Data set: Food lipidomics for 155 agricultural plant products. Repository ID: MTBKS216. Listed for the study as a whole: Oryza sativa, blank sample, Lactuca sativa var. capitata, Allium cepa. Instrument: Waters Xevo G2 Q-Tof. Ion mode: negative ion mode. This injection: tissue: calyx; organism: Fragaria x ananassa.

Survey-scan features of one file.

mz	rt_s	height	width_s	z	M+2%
696.464	334	2.0e2	7	-	-
696.285	334	1.2e2	7	-	-
1065.895	335	6.6e2	3	-	-
144.923	335	6.4e2	3	-	-
599.435	335	5.8e2	4	-	-
601.448	335	3.9e2	5	-	-
197.808	335	3.6e2	9	-	-
1005.515	335	3.3e2	5	-	-
988.546	335	2.5e2	5	-	-
1025.532	335	2.0e2	6	-	-
828.564	335	1.9e2	6	-	-
107.024	335	1.3e2	7	-	-
567.416	336	5.9e2	5	-	-
478.447	336	2.5e2	4	-	-
101.936	336	2.2e2	9	-	-
134.896	336	1.9e2	10	-	-
817.563	336	1.4e2	5	-	-
557.452	337	6.5e2	7	-	-
523.473	337	3.1e2	6	-	-
756.578	337	2.6e2	3	-	-
123.057	337	1.4e2	9	-	-
1000.731	338	2.9e2	4	-	-
698.588	338	4.0e2	4	-	-
299.199	340	6.0e2	5	-	-
500.412	340	3.4e2	6	-	-
925.658	340	2.7e2	7	-	-
503.412	340	2.5e2	7	-	-
101.931	340	2.2e2	9	-	-
895.660	341	4.6e2	7	-	-
794.624	341	3.0e2	5	-	-
765.639	341	4.7e2	4	-	-
713.594	342	6.2e2	2	-	-
778.580	342	4.0e2	5	-	-
976.733	342	2.8e2	3	-	-
952.508	343	2.6e2	4	-	-
1053.728	344	3.9e2	4	-	-
1080.738	344	3.9e2	4	-	-
695.458	344	3.4e2	8	-	-
953.515	344	2.9e2	6	-	-
532.436	344	5.1e2	5	-	-
219.845	344	1.7e2	5	-	-
824.617	346	5.4e2	5	1	-
586.253	346	3.9e2	4	-	-
697.490	346	2.7e2	14	-	-
134.034	346	1.6e2	11	-	-
573.486	346	6.4e2	4	-	-
679.618	346	3.5e2	4	-	-
766.609	346	2.2e2	7	-	-
121.039	346	2.0e2	6	-	-
869.638	347	6.6e2	6	-	-
670.455	347	3.5e2	6	-	-
584.258	347	3.4e2	5	-	-
968.666	347	1.4e2	3	-	-
537.488	347	5.4e2	5	-	-
766.622	348	4.4e2	3	-	-
1030.673	348	2.5e2	3	-	-
139.007	348	2.0e2	9	-	-
109.038	348	6.1e2	5	-	-
669.452	348	6.1e2	9	-	-
695.466	348	4.3e2	5	-	-
1459.149	348	2.7e2	4	-	-
1131.696	349	6.0e2	6	-	-
765.610	349	4.3e2	6	-	-
324.714	349	2.5e2	6	-	-
941.703	349	1.3e2	6	-	-
671.453	350	3.0e2	5	-	-
1099.753	351	1.4e2	6	-	-
299.196	352	5.2e2	4	-	-
1117.764	352	2.5e2	6	-	-
1195.709	352	2.5e2	5	-	-
319.226	352	1.3e2	8	-	-
1181.666	352	1.3e2	4	-	-
1133.695	353	1.7e2	7	-	-
744.624	353	1.6e2	7	-	-
672.469	353	1.6e2	5	-	-
857.654	354	3.3e2	9	1	-
692.429	354	2.5e2	7	-	-
563.499	354	2.0e2	6	-	-
199.808	354	1.2e2	7	-	-
180.862	354	1.1e2	7	-	-
531.442	355	4.3e2	6	-	-
664.623	356	6.8e2	4	-	-
563.420	356	5.2e2	4	-	-
854.619	356	3.1e2	5	-	-
762.589	356	2.3e2	5	-	-
142.882	356	2.2e2	10	-	-
824.602	357	5.4e2	4	-	-
499.422	357	5.2e2	13	-	-
899.717	357	3.2e2	6	-	-
898.680	357	3.0e2	5	-	-
828.624	357	2.0e2	8	-	-
148.055	357	1.9e2	7	-	-
619.548	357	1.4e2	6	-	-
781.599	358	5.6e2	4	1	-
927.669	358	2.4e2	6	-	-
590.487	359	5.8e2	4	-	-
694.454	360	2.2e2	13	-	-
1390.163	360	1.9e2	5	-	-
671.443	361	3.3e2	2	-	-
537.488	361	1.8e2	3	-	-
